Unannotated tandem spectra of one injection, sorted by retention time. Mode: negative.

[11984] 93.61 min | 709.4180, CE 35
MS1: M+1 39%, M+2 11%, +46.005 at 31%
253.0806   8; 275.2112   6; 277.2154   100; 278.1608   23; 278.7697   6; 280.2889   11; 281.1087   10; 283.1579   4; 367.2510   6; 393.4101   7; 428.1749   4; 431.3710   7; 447.3955   6; 448.3103   8; 449.3452   26; 453.2814   6; 455.4973   6; 547.4158   5; 647.5883   6; 665.1552   4; 681.6651   9; 691.3646   18

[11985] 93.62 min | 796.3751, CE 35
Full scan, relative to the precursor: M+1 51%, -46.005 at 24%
255.1277   2; 256.8091   2; 296.1192   2; 466.1705   2; 605.0318   1; 650.5136   3; 654.7059   2; 663.9370   1; 667.4448   2; 672.0587   2; 681.7719   1; 701.5426   3; 711.9428   7; 714.2432   4; 718.5806   2; 731.8497   42; 735.8998   3; 750.2427   100; 750.9082   7; 752.1102   7; 776.0490   1; 777.5463   7

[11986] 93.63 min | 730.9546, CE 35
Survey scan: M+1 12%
218.9425   51; 255.2630   57; 269.0569   29; 270.1024   33; 281.1332   100; 295.2687   31; 331.0383   28; 431.2039   71; 435.2136   25; 460.2917   21; 516.3436   22; 531.1516   28; 562.6201   42; 643.2681   24; 665.0265   24; 666.0576   21; 680.7436   38; 684.5165   43; 687.7623   83; 712.3240   20; 713.4133   93; 715.4031   37

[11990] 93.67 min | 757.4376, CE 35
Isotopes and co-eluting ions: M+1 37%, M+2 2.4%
297.0872   6; 325.3676   6; 337.1926   6; 447.2422   9; 449.4019   5; 453.7841   12; 459.3174   13; 474.4391   5; 509.4533   5; 521.4320   9; 547.5018   12; 599.4280   7; 627.4511   5; 673.7239   5; 679.1201   100; 697.3760   6; 712.2899   12; 713.1383   20; 736.9531   7; 738.8995   12; 739.6052   15; 755.3994   6

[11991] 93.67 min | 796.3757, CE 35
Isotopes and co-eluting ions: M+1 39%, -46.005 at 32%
242.2557   2; 465.2444   2; 466.2673   5; 499.4843   2; 537.7217   2; 625.4544   3; 664.4764   2; 677.0826   2; 695.3094   3; 706.6057   2; 712.2496   3; 718.0222   3; 728.5284   2; 730.8304   5; 731.9634   32; 749.2858   3; 750.3320   100; 751.0193   2; 752.5233   2; 768.7464   2; 778.1749   5; 781.3914   3

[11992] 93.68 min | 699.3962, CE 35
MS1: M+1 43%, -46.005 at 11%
253.3002   7; 277.2078   8; 279.1602   16; 423.4795   10; 445.4274   6; 451.5017   6; 461.3870   7; 463.0544   8; 501.4468   6; 504.8069   7; 513.0763   23; 553.4797   100; 624.0275   6; 627.2547   8; 634.9162   15; 652.9683   49; 655.0820   7; 655.6871   7; 669.2555   7; 680.3574   7; 681.6734   16; 683.7376   26

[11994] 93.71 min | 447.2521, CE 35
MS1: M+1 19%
185.1115   1; 279.3032   100

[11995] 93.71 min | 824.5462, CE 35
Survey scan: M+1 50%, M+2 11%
277.3055   2; 764.3973   100; 788.2146   1; 805.1503   1

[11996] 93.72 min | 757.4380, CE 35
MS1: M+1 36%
388.4575   6; 413.1263   9; 457.5409   6; 521.2933   11; 523.0383   7; 565.3986   6; 595.2283   7; 627.7191   11; 662.6099   6; 673.2205   12; 679.1336   100; 681.6965   6; 689.4002   9; 696.0828   6; 702.8356   11; 708.9214   8; 711.0342   14; 711.7103   6; 712.6818   14; 721.7936   6; 737.0120   7; 739.5519   26

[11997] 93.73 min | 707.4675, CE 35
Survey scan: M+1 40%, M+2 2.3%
277.2620   100; 279.3069   91; 327.2737   4; 329.7684   3; 353.3027   8; 445.2845   8; 447.2715   14; 544.2009   3; 592.8807   5; 617.7874   3; 619.4293   3; 643.9907   4; 644.6987   6; 647.6163   7; 649.4196   4; 662.8425   16; 663.5375   3; 671.2245   6; 686.0969   3; 688.8210   5; 689.5417   11; 691.0095   4

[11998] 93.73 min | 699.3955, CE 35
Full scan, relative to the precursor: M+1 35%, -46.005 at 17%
277.2451   47; 331.0684   9; 375.2387   11; 440.8724   11; 445.3902   12; 447.1901   13; 455.3983   10; 462.2723   14; 479.4776   8; 513.0323   12; 517.6260   10; 553.5125   100; 575.2017   8; 618.1865   8; 625.5826   11; 635.0214   8; 638.7741   11; 653.0031   95; 654.7429   24; 663.4316   26; 680.4250   13; 681.6062   9

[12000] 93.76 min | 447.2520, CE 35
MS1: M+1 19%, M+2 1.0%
185.1371   1; 279.2282   100

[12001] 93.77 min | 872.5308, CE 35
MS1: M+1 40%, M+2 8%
564.1621   1; 686.6323   1; 767.4050   2; 811.8468   9; 812.5247   100; 813.5370   2; 826.3872   62; 854.3893   2

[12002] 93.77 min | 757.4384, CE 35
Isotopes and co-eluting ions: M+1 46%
277.1965   4; 279.0359   4; 280.1469   4; 303.3441   3; 366.7616   5; 391.1883   4; 460.5327   23; 475.6795   4; 493.3267   5; 563.1958   4; 660.8636   8; 678.8108   5; 680.2364   100; 690.6591   4; 693.0850   3; 702.6716   4; 712.5219   83; 714.0359   9; 722.5643   7; 723.7775   4; 738.0038   15; 740.3870   7

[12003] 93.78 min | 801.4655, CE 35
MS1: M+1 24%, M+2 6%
470.1089   5; 507.5057   5; 522.2161   8; 541.7194   10; 545.5814   11; 648.8536   7; 653.2027   6; 657.8552   14; 689.0974   14; 717.7006   7; 719.8475   5; 727.2142   7; 737.5103   8; 739.2530   7; 741.1279   100; 741.9359   23; 743.3863   8; 751.2059   7; 755.6236   10; 757.3278   21; 761.1346   9; 780.9552   16

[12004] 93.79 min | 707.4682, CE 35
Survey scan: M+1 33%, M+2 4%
211.2687   10; 277.2238   67; 278.0296   7; 279.3212   100; 415.2847   3; 429.2629   7; 445.3331   11; 447.2777   17; 455.4146   3; 471.4046   5; 505.4420   3; 621.6863   3; 623.3639   4; 627.4344   4; 645.5450   4; 649.7800   3; 653.6544   4; 662.9413   17; 663.8019   3; 671.5803   9; 688.3654   4; 689.5131   12

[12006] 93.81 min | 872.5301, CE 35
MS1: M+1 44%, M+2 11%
812.3574   100; 826.3210   63; 828.5286   1

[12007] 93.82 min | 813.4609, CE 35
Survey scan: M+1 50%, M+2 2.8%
226.7669   2; 251.2224   3; 279.3390   6; 293.2207   3; 325.2607   4; 393.0571   3; 505.3093   3; 533.2907   33; 534.3156   12; 535.2990   100; 536.4346   8; 559.4276   5; 561.3044   64; 562.2894   8; 563.4774   8; 729.1382   2; 745.4238   7; 769.1178   6; 776.7005   2; 793.0937   12; 794.2944   4; 795.3525   5

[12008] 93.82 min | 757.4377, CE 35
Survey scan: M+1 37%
293.2677   5; 383.2534   5; 486.1128   9; 498.2699   5; 664.9401   5; 670.1843   9; 674.4187   7; 679.1423   7; 679.9825   100; 680.5971   16; 684.3197   6; 687.4278   5; 689.9990   7; 690.8100   8; 701.3775   13; 702.4633   16; 710.5909   13; 712.4590   99; 735.5224   6; 740.0562   5; 740.8943   7; 741.5372   16

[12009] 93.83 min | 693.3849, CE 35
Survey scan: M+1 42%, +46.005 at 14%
207.1466   13; 225.1407   6; 249.2042   14; 253.0897   13; 343.1879   2; 433.7156   2; 439.3388   3; 443.1040   48; 445.5180   2; 457.3359   4; 461.3306   100; 531.4982   3; 533.3009   13; 567.1500   2; 611.2767   4; 625.3271   2; 631.8558   2; 633.8823   6; 635.3450   2; 647.2117   5; 649.3104   2; 675.5182   21

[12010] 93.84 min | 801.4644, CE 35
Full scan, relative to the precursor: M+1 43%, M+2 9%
241.3051   5; 280.2384   4; 366.4375   9; 470.3754   13; 531.2929   5; 537.6430   6; 545.5311   7; 565.5734   9; 577.8521   6; 639.6876   7; 655.9197   9; 657.7438   18; 670.0949   14; 697.3702   7; 736.3235   9; 740.4683   63; 741.4695   100; 754.9665   12; 769.5748   5; 773.4857   7; 781.0505   24; 783.4550   17

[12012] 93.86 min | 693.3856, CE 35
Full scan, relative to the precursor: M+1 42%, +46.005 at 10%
207.1225   12; 225.0890   8; 249.2817   7; 253.1267   17; 281.1489   3; 299.2653   5; 387.3798   1; 413.3885   4; 443.2074   31; 461.2400   100; 485.1413   2; 525.5255   2; 531.4139   3; 568.4070   1; 577.7962   2; 581.2454   1; 606.3942   2; 623.6276   2; 633.9032   3; 647.3376   3; 672.9644   3; 675.1838   22

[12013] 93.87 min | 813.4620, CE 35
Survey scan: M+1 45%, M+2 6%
226.9917   5; 293.1949   3; 326.3166   3; 342.8340   2; 408.4388   2; 533.3066   29; 535.2269   100; 536.3305   9; 557.5399   2; 559.4125   11; 560.3506   4; 561.3033   31; 562.4650   2; 563.3641   2; 579.5430   2; 716.7775   2; 739.5620   3; 745.5623   6; 752.8555   2; 785.7675   2; 792.9537   10; 794.7675   2

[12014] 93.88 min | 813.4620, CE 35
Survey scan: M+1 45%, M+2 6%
329.4012   2; 535.2610   100; 536.4335   33; 537.3950   35; 559.5909   3; 561.4206   26; 562.5371   14; 563.4080   27; 564.5273   4; 580.2886   2; 653.1310   3; 713.6182   3; 715.4938   3; 721.2125   3; 723.5516   3; 731.1425   4; 741.1896   6; 755.1792   4; 765.5637   9; 771.5427   2; 779.2902   3; 798.7286   2

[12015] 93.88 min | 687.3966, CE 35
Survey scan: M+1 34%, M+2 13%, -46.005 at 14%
251.3054   19; 255.2245   20; 279.3102   31; 281.2795   9; 388.7308   8; 403.7278   4; 407.2181   3; 423.1805   30; 465.7098   4; 471.1378   4; 473.1738   5; 487.2131   5; 555.0903   5; 602.5665   3; 627.2839   5; 640.4892   12; 641.2427   100; 643.3521   21; 651.5959   5; 652.3126   6; 669.0126   9; 669.7823   11

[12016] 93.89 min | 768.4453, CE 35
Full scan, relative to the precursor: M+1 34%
249.2883   12; 267.2061   77; 275.2403   18; 277.3259   9; 279.3356   16; 293.2541   100; 306.6850   6; 311.2389   98; 336.3503   7; 354.2158   7; 429.1765   20; 447.1032   22; 474.3708   50; 490.1866   24; 505.3105   9; 506.4628   11; 530.2695   6; 700.3151   8; 708.8863   8; 732.3956   19; 749.6712   16; 750.4725   24

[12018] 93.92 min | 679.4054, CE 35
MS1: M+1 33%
204.0312   3; 211.1441   100; 249.2787   90; 253.1209   10; 415.4935   11; 429.2624   54; 447.1932   47; 485.0001   10; 537.2147   4; 557.2582   5; 588.8344   4; 592.9738   7; 601.5135   3; 604.6472   4; 615.1459   9; 616.4509   6; 621.3878   7; 633.1250   9; 635.2136   30; 643.3124   5; 661.0072   6; 661.7914   11

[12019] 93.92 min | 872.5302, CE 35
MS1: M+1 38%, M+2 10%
542.3724   2; 671.5229   1; 749.0156   1; 768.5024   1; 797.3979   3; 812.2827   7; 813.4020   100; 814.0432   2; 814.8054   3; 827.3647   66; 828.1490   3; 837.6696   1; 843.4960   1; 854.5927   4; 855.4682   4

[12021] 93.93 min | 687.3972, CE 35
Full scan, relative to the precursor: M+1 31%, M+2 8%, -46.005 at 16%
251.2703   33; 255.1479   36; 256.2100   12; 279.2994   32; 281.3248   29; 407.3923   6; 423.2953   11; 424.3988   8; 437.7474   6; 449.4096   4; 485.1541   5; 487.1774   19; 601.1424   5; 604.9351   8; 619.3698   4; 622.9335   8; 641.1426   100; 643.3806   6; 663.9415   12; 668.2068   4; 669.0451   4; 669.7961   7

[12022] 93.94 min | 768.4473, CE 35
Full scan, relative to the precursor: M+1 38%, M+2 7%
248.9324   8; 267.2572   55; 277.0589   12; 293.2298   71; 311.1700   100; 313.6618   5; 429.3270   10; 447.2051   23; 474.3230   35; 488.7329   4; 490.3207   16; 505.3661   13; 506.7401   7; 508.4124   12; 511.2093   4; 512.4022   3; 529.4119   24; 530.3285   12; 730.4363   5; 732.5005   3; 749.4493   11; 750.4778   14

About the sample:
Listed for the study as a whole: Petroselinum crispum, blank sample
MS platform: LTQ-FT (Thermo Fisher Scientific)
This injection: cultivar: Paramount; treatment: greenhouse grown, 34S labeled; organism: Petroselinum crispum; tissue: shoot
Dataset: LC-MS analysis of parsley
